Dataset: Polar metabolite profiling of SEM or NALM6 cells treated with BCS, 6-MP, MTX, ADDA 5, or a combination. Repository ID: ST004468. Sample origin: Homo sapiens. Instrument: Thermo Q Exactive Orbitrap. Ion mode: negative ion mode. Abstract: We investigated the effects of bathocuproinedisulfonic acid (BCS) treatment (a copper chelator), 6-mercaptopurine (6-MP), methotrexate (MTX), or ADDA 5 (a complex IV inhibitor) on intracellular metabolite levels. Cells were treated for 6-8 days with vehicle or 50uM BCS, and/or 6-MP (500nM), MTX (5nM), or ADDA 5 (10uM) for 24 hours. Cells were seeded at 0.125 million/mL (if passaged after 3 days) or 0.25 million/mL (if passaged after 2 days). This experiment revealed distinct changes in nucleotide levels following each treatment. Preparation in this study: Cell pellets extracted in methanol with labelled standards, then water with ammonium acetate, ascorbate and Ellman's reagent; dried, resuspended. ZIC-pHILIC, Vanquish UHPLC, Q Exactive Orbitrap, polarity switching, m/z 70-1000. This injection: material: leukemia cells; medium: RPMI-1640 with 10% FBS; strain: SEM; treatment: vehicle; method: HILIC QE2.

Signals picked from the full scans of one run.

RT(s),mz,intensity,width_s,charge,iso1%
243,260.087,2.3e5,4,-,-
245,215.988,1.8e6,10,-,-
245,168.046,1.2e6,7,-,-
245,206.991,1.2e6,19,-,-
245,794.940,1.0e6,7,-,-
245,255.233,1.0e6,7,-,-
245,204.999,9.1e5,6,-,-
245,263.972,7.7e5,4,-,-
245,302.966,7.1e5,4,-,-
245,394.923,6.7e5,4,-,-
245,258.016,5.7e5,4,-,-
245,381.970,4.8e5,4,-,-
246,274.000,6.6e5,7,-,-
246,379.007,5.4e5,7,-,-
246,245.039,4.9e5,9,-,-
246,162.003,3.1e6,12,-,-
246,198.003,1.8e6,15,-,-
246,188.985,1.8e6,13,-,-
246,212.018,1.0e6,16,-,-
246,147.016,8.6e5,6,-,-
246,151.995,5.4e5,7,-,-
247,175.011,4.0e6,19,-,-
247,204.979,3.2e6,20,-,-
247,138.003,2.7e6,22,-,-
247,189.993,2.6e6,19,-,-
247,134.008,2.4e6,17,-,-
247,202.988,2.1e6,19,-,-
247,87.885,1.9e6,7,-,-
247,98.743,1.4e6,9,-,-
247,201.022,1.3e6,15,-,-
247,176.985,1.2e6,12,-,-
247,173.008,1.0e6,15,-,-
247,140.052,9.3e5,9,-,-
247,154.996,9.0e5,9,-,-
247,200.984,9.0e5,9,-,-
247,200.014,8.8e5,20,-,-
247,201.997,7.5e5,17,-,-
247,141.986,7.0e5,7,-,-
247,262.977,6.4e5,8,-,-
247,178.988,6.1e5,9,-,-
247,197.007,6.0e5,6,-,-
247,139.030,5.4e5,9,-,-
249,309.993,5.7e5,7,-,-
249,106.997,3.6e6,4,-,-
249,382.947,1.8e6,4,-,-
249,164.990,1.6e6,38,-,-
249,155.977,1.5e6,20,-,-
249,164.019,1.5e6,13,-,-
249,243.985,1.3e6,3,-,-
249,205.975,1.3e6,19,-,-
249,138.993,1.2e6,7,-,-
249,184.023,1.2e6,23,-,-
249,108.005,8.5e5,7,-,-
249,138.944,8.2e5,12,-,-
249,242.005,6.4e5,16,-,-
249,286.971,4.7e5,4,-,-
249,395.015,4.5e5,7,-,-
249,303.007,3.1e5,6,-,-
250,283.264,5.9e5,8,-,-
250,94.996,2.6e6,6,-,-
253,339.961,1.6e6,9,-,-
253,246.985,1.6e6,3,-,-
253,277.944,1.5e6,8,-,-
253,247.977,1.3e6,3,-,-
253,243.985,1.3e6,7,-,-
253,307.009,9.2e5,5,-,-
253,260.093,6.5e5,5,-,-
253,459.912,6.5e5,7,-,-
253,321.985,6.4e5,12,-,-
253,381.970,4.6e5,6,-,-
253,289.982,4.4e5,12,-,-
254,394.754,2.8e6,6,-,-
254,261.217,2.7e6,4,-,-
254,241.974,1.1e6,7,-,-
254,302.015,5.2e5,7,-,-
255,78.906,8.2e5,6,-,-
256,822.913,3.0e6,6,-,-
256,188.985,3.0e6,7,-,-
256,395.169,2.6e6,8,-,-
256,243.990,2.5e6,5,-,-
256,98.743,2.5e6,7,-,-
256,198.003,2.4e6,13,-,-
256,398.956,2.4e6,6,-,-
256,206.991,2.1e6,7,-,-
256,87.884,2.0e6,6,-,-
256,234.970,1.9e6,6,-,-
256,198.015,1.9e6,6,-,-
256,108.005,1.7e6,9,-,-
256,154.005,1.6e6,6,-,-
256,259.963,1.3e6,8,-,-
256,76.748,1.2e6,7,-,-
256,200.984,1.2e6,7,-,-
256,154.996,1.1e6,7,-,-
256,147.016,1.0e6,7,-,-
256,134.049,1.0e6,6,-,-
256,288.974,9.7e5,4,-,-
256,244.007,9.1e5,7,-,-
256,275.012,8.7e5,6,-,-
256,258.872,8.5e5,6,-,-
256,153.947,7.8e5,7,-,-
256,154.048,7.1e5,9,-,-
257,641.946,3.4e6,4,1,24
257,277.975,3.3e6,7,-,-
257,301.011,3.1e6,7,-,-
257,226.009,2.7e6,10,-,-
257,259.966,2.1e6,3,-,-
257,625.951,2.0e6,4,-,-
257,492.932,2.0e6,3,-,-
257,228.997,1.6e6,4,-,-
257,340.953,1.6e6,6,-,-
257,310.977,1.3e6,7,-,-
257,410.960,6.4e5,4,-,-
257,246.969,5.6e5,7,-,-
258,111.996,3.9e6,29,-,-
258,214.988,3.2e6,17,-,-
258,123.058,3.1e6,7,-,-
258,138.969,2.8e6,13,-,-
258,201.002,2.8e6,10,-,-
258,177.980,2.8e6,13,-,-
258,155.968,2.1e6,7,-,-
258,207.983,1.8e6,6,-,-
258,139.024,1.7e6,6,-,-
258,202.988,1.7e6,7,-,-
258,176.985,1.7e6,7,-,-
258,154.982,1.4e6,6,-,-
258,153.991,1.4e6,7,-,-
258,205.983,1.1e6,6,-,-
258,114.970,1.1e6,6,-,-
258,217.983,1.1e6,6,-,-
258,198.987,8.7e5,6,-,-
258,201.006,8.3e5,6,-,-
258,174.015,7.5e5,6,-,-
259,106.997,2.8e6,9,-,-
259,139.030,7.4e5,13,-,-
260,406.018,4.0e6,4,-,-
260,450.007,3.8e6,4,-,-
260,475.002,2.5e6,4,-,-
260,389.002,1.3e6,6,-,-
260,489.018,1.1e6,9,-,-
262,257.876,1.3e6,4,-,-
263,226.009,3.5e6,4,-,-
263,277.943,3.3e6,4,-,-
263,278.983,3.3e6,6,-,-
263,154.982,2.6e6,7,-,-
263,261.973,2.3e6,5,-,-
263,364.991,2.2e6,4,-,-
263,225.998,2.1e6,4,-,-
263,257.955,2.0e6,3,-,-
263,398.967,1.8e6,6,-,-
263,274.000,1.8e6,4,-,-
263,234.970,1.7e6,4,-,-
263,200.014,1.5e6,16,-,-
263,212.018,1.3e6,16,-,-
263,410.960,1.2e6,3,-,-
263,247.977,1.2e6,4,-,-
263,161.037,8.3e5,7,-,-
263,114.969,6.6e5,7,-,-
265,261.217,2.4e6,6,-,-
265,261.990,9.6e5,6,-,-
268,174.003,3.3e6,9,-,-
268,178.993,3.1e6,15,-,-
268,364.991,2.9e6,3,-,-
268,258.008,2.5e6,2,-,-
268,277.995,2.3e6,7,-,-
268,124.988,2.1e6,17,-,-
268,138.993,1.9e6,7,-,-
268,398.956,1.8e6,6,1,25
268,153.989,1.6e6,6,-,-
268,164.019,1.6e6,16,-,-
268,321.985,1.5e6,3,-,-
268,200.975,1.5e6,6,-,-
268,170.959,1.4e6,7,-,-
268,207.983,1.3e6,7,-,-
268,153.947,1.2e6,4,-,-
268,586.992,1.1e6,2,-,-
268,242.005,1.1e6,6,-,-
269,382.966,3.7e6,6,-,-
269,301.011,3.7e6,3,-,-
269,395.170,3.2e6,6,-,-
269,641.945,3.0e6,3,1,30
269,277.943,2.8e6,3,-,-
269,278.984,2.7e6,9,-,-
269,492.932,2.7e6,3,-,-
269,225.997,2.4e6,6,1,24
269,458.909,2.3e6,4,-,-
269,289.954,1.7e6,13,-,-
269,256.008,7.4e5,12,-,-
269,340.954,7.1e5,4,-,-
269,286.971,6.3e5,7,-,-
269,416.947,5.3e5,7,-,-
269,258.088,3.8e6,4,1,18
269,258.873,7.9e5,4,-,-
269,96.004,5.8e5,6,-,-
270,244.007,5.2e5,4,-,-
272,394.758,2.6e6,3,-,-
272,261.948,1.7e6,4,-,-
272,429.935,1.1e6,4,-,-
272,259.959,1.0e6,4,-,-
272,227.011,9.9e5,6,-,-
272,230.976,9.3e5,2,-,-
